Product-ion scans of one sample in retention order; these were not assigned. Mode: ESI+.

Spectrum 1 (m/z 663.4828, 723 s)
m/z:
158.9682 225.0778 226.9524 383.1354 439.2067 440.2003 495.2661 496.2710 497.2748 551.3221 607.3923 629.4131 660.8604 661.4675
norm. int.:
20 10 16 19 37 29 66 12 10 20 38 17 12 100

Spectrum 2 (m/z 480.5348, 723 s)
m/z:
210.0454 229.2366 256.2609 284.3080 298.3238 306.1733 396.4109 402.1047 441.3001 442.3026 477.2819 477.3152 478.3102 478.3531
norm. int.:
17 19 100 41 26 17 18 22 32 22 22 24 34 20

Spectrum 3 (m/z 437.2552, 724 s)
m/z:
129.9896 169.8705 184.8914 216.9302 300.9712 319.0319 321.1395 371.1628 373.1803 434.2817 435.1556 435.2238 435.2804 435.3151
norm. int.:
31 40 30 30 39 40 35 100 32 49 43 36 33 37

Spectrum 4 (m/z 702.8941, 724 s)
m/z:
158.9639 226.9533 362.9309 383.1403 430.9147 431.9187 495.2685 498.9048 551.3295 607.3860 663.4524 698.9786 700.4818 702.8854
norm. int.:
36 76 25 14 100 13 77 12 41 21 55 14 14 12

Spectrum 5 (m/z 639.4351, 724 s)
m/z:
228.1322 250.2572 283.2636 420.8939 497.2699 504.9258 522.5981 553.2969 569.3156 570.3192 576.5775 577.5703 637.3441 637.8683
norm. int.:
43 52 100 46 62 55 46 52 61 57 61 49 65 50

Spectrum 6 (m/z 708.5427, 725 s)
m/z:
439.2025 440.2078 495.2656 496.2675 497.2718 551.3293 552.3306 553.3348 607.3915 608.3915 639.4141 663.4541 664.4569 665.4599
norm. int.:
31 10 100 34 4 51 26 6 25 9 4 99 42 10

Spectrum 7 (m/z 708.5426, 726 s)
m/z:
383.1405 439.2041 440.2061 495.2667 496.2699 497.2721 551.3309 552.3327 553.3375 607.3930 608.3940 663.4549 664.4584 665.4632
norm. int.:
8 31 11 100 33 6 48 19 6 21 9 92 51 12

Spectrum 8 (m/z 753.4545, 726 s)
m/z:
94.0645 158.9626 226.9476 419.2563 419.7555 616.5663 616.6213 618.5699 683.4442 685.4367 686.4382 686.5181 687.4346 751.5156
norm. int.:
27 7 11 11 9 22 8 7 7 100 43 7 23 11

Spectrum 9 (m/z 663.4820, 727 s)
m/z:
207.0616 225.0753 226.9534 311.2894 362.9271 383.1401 439.2020 440.2074 495.2654 496.2692 551.3268 607.3951 608.3927 661.4648
norm. int.:
8 21 8 9 7 10 24 8 43 15 11 16 9 100

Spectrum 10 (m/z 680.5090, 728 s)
m/z:
158.9645 383.1370 439.2028 440.2025 495.2663 496.2704 551.3307 552.3318 607.3893 613.3381 616.5671 663.4548 664.4587 665.4560
norm. int.:
14 12 29 16 100 57 36 19 23 11 15 100 50 10

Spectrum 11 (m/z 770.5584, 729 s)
m/z:
107.0796 108.0806 109.0856 226.9518 265.9785 362.9292 430.9151 441.7686 498.8990 566.8915 634.8727 635.8818 685.4310 702.8563
norm. int.:
9 100 22 78 12 20 24 14 22 17 29 15 8 22

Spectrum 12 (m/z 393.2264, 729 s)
m/z:
158.9653 226.9532 234.1863 243.9328 374.2849 391.1875 391.2526 391.3131
norm. int.:
51 100 32 27 26 16 21 22

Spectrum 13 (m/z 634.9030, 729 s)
m/z:
158.9650 197.9745 226.9514 227.1238 268.2519 294.9403 311.2924 355.2123 362.9267 430.9162 431.9230 432.9204 498.9087 633.3926
norm. int.:
39 10 74 10 9 12 15 10 57 100 15 17 20 11

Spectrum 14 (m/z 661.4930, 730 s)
m/z:
161.0609 207.0668 225.0768 362.9271 377.1936 489.3196 495.2643 549.3358 601.4407 602.4498 603.4507 658.5024 659.3787 659.5031
norm. int.:
32 54 98 27 32 71 23 29 70 33 23 100 21 79

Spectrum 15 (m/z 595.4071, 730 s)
m/z:
114.0719 158.9641 171.0190 226.9526 236.2382 237.2396 264.2678 324.9489 525.2884 538.5815 556.2637 576.5706 592.4135 593.3278
norm. int.:
37 51 33 42 42 47 100 34 52 36 37 86 48 52

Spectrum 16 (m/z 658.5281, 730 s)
m/z:
179.0720 207.0642 225.0783 243.0868 355.2085 377.2002 434.2538 467.3377 489.3197 495.2601 546.3780 549.3445 601.4424 607.4012
norm. int.:
28 22 100 23 22 19 16 21 70 18 18 50 42 18

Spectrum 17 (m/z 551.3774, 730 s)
m/z:
158.9667 170.0964 265.9558 281.0030 287.1552 414.9673 430.9073 442.2317 465.2462 479.9321 481.2662 482.2653 548.5860 548.7798
norm. int.:
27 32 30 28 30 35 34 27 50 31 100 56 26 29

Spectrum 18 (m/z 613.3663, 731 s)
m/z:
158.9652 283.2648 308.8571 357.0711 462.0455 479.4483 481.2714 493.5589 499.9009 502.4892 529.4995 565.6377 610.0747 610.3660
norm. int.:
60 56 68 83 63 72 100 66 59 57 63 67 67 59

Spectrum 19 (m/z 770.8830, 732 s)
m/z:
108.0808 109.0799 158.9646 226.9535 265.9684 294.9342 297.1563 362.9287 430.9160 453.0425 498.9026 566.8929 634.8710 750.1592
norm. int.:
42 11 55 100 11 12 13 25 31 10 30 33 14 10

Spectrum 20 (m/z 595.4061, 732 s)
m/z:
177.1120 196.2045 236.2387 237.2380 265.9638 282.3151 430.9221 494.5534 509.2666 525.2839 526.2871 576.5730 577.5659 593.4433
norm. int.:
24 24 72 34 25 22 29 36 43 95 29 100 25 51

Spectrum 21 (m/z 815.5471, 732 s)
m/z:
135.0079 150.1272 151.1306 158.9671 226.9498 227.9549 267.9745 488.3290 515.8989 611.8691 758.7513 812.6977 812.9401 813.6898
norm. int.:
9 100 13 8 10 8 8 8 10 8 8 8 11 9

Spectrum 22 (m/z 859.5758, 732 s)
m/z:
197.9729 217.1068 226.9521 243.9448 265.9665 362.9246 430.9248 441.2958 447.9110 583.8743 584.8942 651.8907 707.5407 773.4293
norm. int.:
49 98 100 90 100 100 51 86 61 59 54 53 50 49

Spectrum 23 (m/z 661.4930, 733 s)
m/z:
207.0631 225.0748 226.0758 226.9531 434.2426 489.3211 548.3685 550.3414 601.4382 658.3722 658.4993 658.5563 659.5037 659.6099
norm. int.:
70 34 26 24 19 20 22 19 27 25 100 28 76 33

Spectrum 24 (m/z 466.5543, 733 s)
m/z:
197.9766 214.2215 226.9529 242.2537 242.2835 265.9595 270.3119 362.9185 401.9445 463.2982 463.7791 464.2756 464.3076 464.7776
norm. int.:
28 41 32 28 50 39 30 29 29 56 100 31 51 33

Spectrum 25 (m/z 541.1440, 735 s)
m/z:
198.9819 201.9600 203.0672 254.2803 282.3181 320.8539 417.0322 492.5501 515.8867 538.5883 539.2729 539.3260 539.4058 539.6198
norm. int.:
81 64 62 93 76 62 61 100 64 87 87 73 83 68

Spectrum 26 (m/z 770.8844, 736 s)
m/z:
158.9644 226.9522 265.9649 294.9463 362.9261 430.9149 498.9056 500.9134 529.0449 566.8912 634.8793 702.8620 768.5416 768.8090
norm. int.:
27 100 13 12 26 37 47 11 10 28 16 9 9 11

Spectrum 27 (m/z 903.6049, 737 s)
m/z:
226.9536 320.9679 362.9239 399.2125 430.9152 489.1160 558.8560 566.8897 634.8807 702.8580 770.8454 838.8334 900.6954 901.6204
norm. int.:
100 10 27 8 10 8 8 15 18 14 20 8 11 9

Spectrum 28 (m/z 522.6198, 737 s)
m/z:
184.8830 270.3151 271.8840 317.9055 369.1847 455.2824 467.2168 478.2188 480.5103 481.5115 487.9017 520.3340 520.4217 520.5771
norm. int.:
40 80 42 40 41 41 59 45 93 91 42 48 43 100

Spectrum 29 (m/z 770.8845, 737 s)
m/z:
56.9257 158.9610 226.9524 362.9277 430.9138 469.9209 498.9032 566.8875 630.3556 634.8784 685.4101 767.3910 767.5270 768.6207
norm. int.:
13 44 100 35 37 17 49 39 12 32 13 15 15 12

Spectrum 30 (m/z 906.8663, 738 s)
m/z:
159.9688 226.9528 265.9595 284.2638 294.9397 311.2948 362.9260 430.9155 469.1328 566.9015 634.8759 702.8655 770.8544 904.5612
norm. int.:
8 100 10 8 11 11 25 34 7 17 23 24 18 25

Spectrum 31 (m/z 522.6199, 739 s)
m/z:
137.1293 154.9673 228.2370 231.0716 236.9128 255.2837 270.3109 354.3790 416.7718 455.3168 480.5154 519.3077 520.3477 520.5770
norm. int.:
34 36 34 40 40 52 80 34 37 44 100 43 67 39

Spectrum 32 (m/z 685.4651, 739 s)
m/z:
158.9642 200.9543 226.9578 236.9863 360.0438 371.3597 421.0033 430.0915 446.8117 449.1745 509.9374 614.3581 683.4341 683.6182
norm. int.:
16 7 11 7 9 6 7 8 7 6 7 6 100 10

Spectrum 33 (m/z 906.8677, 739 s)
m/z:
135.1164 141.9621 158.9644 226.9521 294.9406 362.9288 430.9074 498.8983 566.8800 634.8738 702.8649 770.8569 903.5620 904.5666
norm. int.:
8 8 27 100 14 52 16 10 16 49 15 18 19 10

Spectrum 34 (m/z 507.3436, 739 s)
m/z:
127.0342 306.9845 371.1590 373.7179 381.1959 391.1583 431.7975 437.2331 441.3019 459.2138 475.4683 494.3047 505.3132 505.5201
norm. int.:
35 38 57 40 40 37 41 85 100 38 35 35 35 39

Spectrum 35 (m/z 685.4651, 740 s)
m/z:
95.0882 155.0668 158.9661 213.1189 226.9485 259.0492 265.9577 391.8631 404.9420 512.3624 549.2023 648.4443 665.4074 683.4321
norm. int.:
6 6 6 6 23 8 6 6 6 7 7 8 6 100

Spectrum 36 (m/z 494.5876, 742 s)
m/z:
144.0776 162.9776 226.9517 242.2795 243.2857 284.2605 294.9321 362.9267 378.2202 397.3016 430.9195 453.7869 455.3158 492.5449
norm. int.:
17 24 100 19 17 18 18 55 18 16 28 22 31 22

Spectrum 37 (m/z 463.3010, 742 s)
m/z:
127.1484 158.9601 171.0599 175.9561 217.0995 226.9520 242.2482 242.2847 330.1442 392.2015 393.2069 395.2101 460.7697 461.2854
norm. int.:
20 21 22 18 21 100 20 19 17 18 31 23 25 27

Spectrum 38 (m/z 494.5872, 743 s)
m/z:
158.9663 170.1917 226.9506 241.2663 242.2847 243.2888 267.1339 270.3121 289.1829 320.8604 362.9325 429.1712 445.7686 455.3103
norm. int.:
46 29 100 28 45 27 28 49 27 28 99 47 38 49

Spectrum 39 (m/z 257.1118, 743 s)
m/z:
179.1033 189.0950
norm. int.:
95 100

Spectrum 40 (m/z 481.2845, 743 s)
m/z:
123.0378 271.1624 284.2903 299.3514 314.1907 326.0640 371.1561 441.2957 442.2950 443.3123 463.2676 479.2551 479.4157 479.4898
norm. int.:
56 58 51 51 48 54 54 100 70 71 53 56 56 51

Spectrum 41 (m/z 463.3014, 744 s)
m/z:
107.0750 156.0764 158.9632 226.9510 242.2811 267.1209 270.3177 275.1695 325.0564 332.1720 395.1904 461.3163 461.3935 463.2993
norm. int.:
21 19 37 47 31 26 18 43 27 32 18 21 25 100

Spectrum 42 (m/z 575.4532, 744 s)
m/z:
265.9631 351.1812 362.9247 430.9298 439.8749 442.2891 463.3018 464.3195 572.5773 573.3334 573.3874 573.4222 573.4769 573.8483
norm. int.:
30 91 37 32 30 31 100 45 31 38 52 34 47 46

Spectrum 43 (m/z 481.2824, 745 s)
m/z:
141.1241 144.0778 149.0281 178.9890 226.9547 280.2312 285.3016 359.1450 412.6791 439.2871 441.2978 442.3054 445.9501 479.2477
norm. int.:
39 73 59 51 70 39 42 63 41 57 100 51 42 40

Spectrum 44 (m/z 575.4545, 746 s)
m/z:
265.9586 266.1306 272.1536 347.2238 351.1745 388.3187 401.1514 437.2373 463.3035 464.3076 507.1523 573.2745 573.3486 573.4278
norm. int.:
28 18 17 19 46 18 18 31 100 46 21 19 18 17

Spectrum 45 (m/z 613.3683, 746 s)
m/z:
129.9872 135.0056 206.0786 217.1148 226.9504 284.2683 311.1830 373.0956 381.2342 481.2576 528.4597 567.2754 576.9086 594.1414
norm. int.:
79 75 79 89 75 77 82 84 77 77 84 88 100 86

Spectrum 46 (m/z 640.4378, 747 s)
m/z:
155.0691 226.9528 283.2578 336.9204 463.3026 503.0595 570.3157 570.4980 573.3629 575.4226 576.4257 583.6146 637.4760 638.6010
norm. int.:
22 89 31 37 40 21 34 21 28 100 77 21 21 39

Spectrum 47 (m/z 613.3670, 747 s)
m/z:
105.0524 291.0443 312.3036 315.0597 333.0717 357.0778 371.3064 447.8980 461.0569 610.3486 610.6508 611.4227 611.4749 611.5832
norm. int.:
74 71 67 73 74 83 65 68 71 88 100 80 82 71

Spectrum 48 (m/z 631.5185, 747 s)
m/z:
158.9647 201.0787 226.9524 227.9607 240.2417 252.8797 326.8952 362.9248 430.9133 458.3349 474.3152 498.8989 628.3952 629.3307
norm. int.:
38 13 100 11 11 11 11 53 57 14 11 32 12 14

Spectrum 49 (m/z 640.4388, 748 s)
m/z:
173.0780 226.9520 226.9796 284.2693 362.9209 430.9117 463.2900 500.9860 566.8912 569.3116 573.8535 575.4167 583.8691 637.3901
norm. int.:
56 97 47 44 52 49 53 54 59 100 45 70 50 66

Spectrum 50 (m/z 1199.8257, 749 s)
m/z:
158.9664 226.9511 265.9683 354.9079 549.1891 676.8577 690.9026 716.4767 732.4158 1080.2507 1094.8914 1128.1949 1134.8685 1168.7701
norm. int.:
38 100 37 36 37 38 45 38 43 38 41 42 39 38

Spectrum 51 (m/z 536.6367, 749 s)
m/z:
129.9872 221.1532 226.9512 245.1771 265.9619 284.3365 304.9799 401.9329 439.2690 467.7983 492.5489 533.3602 533.5715 534.5714
norm. int.:
72 54 94 60 68 69 56 89 59 59 86 100 78 55

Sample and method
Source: Cyanobacteria
Mass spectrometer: maXis
Preparation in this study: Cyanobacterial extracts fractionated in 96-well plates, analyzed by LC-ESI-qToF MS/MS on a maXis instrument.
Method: LC-ESI-qToF MS/MS, maXis
Title: Cyanobacteria
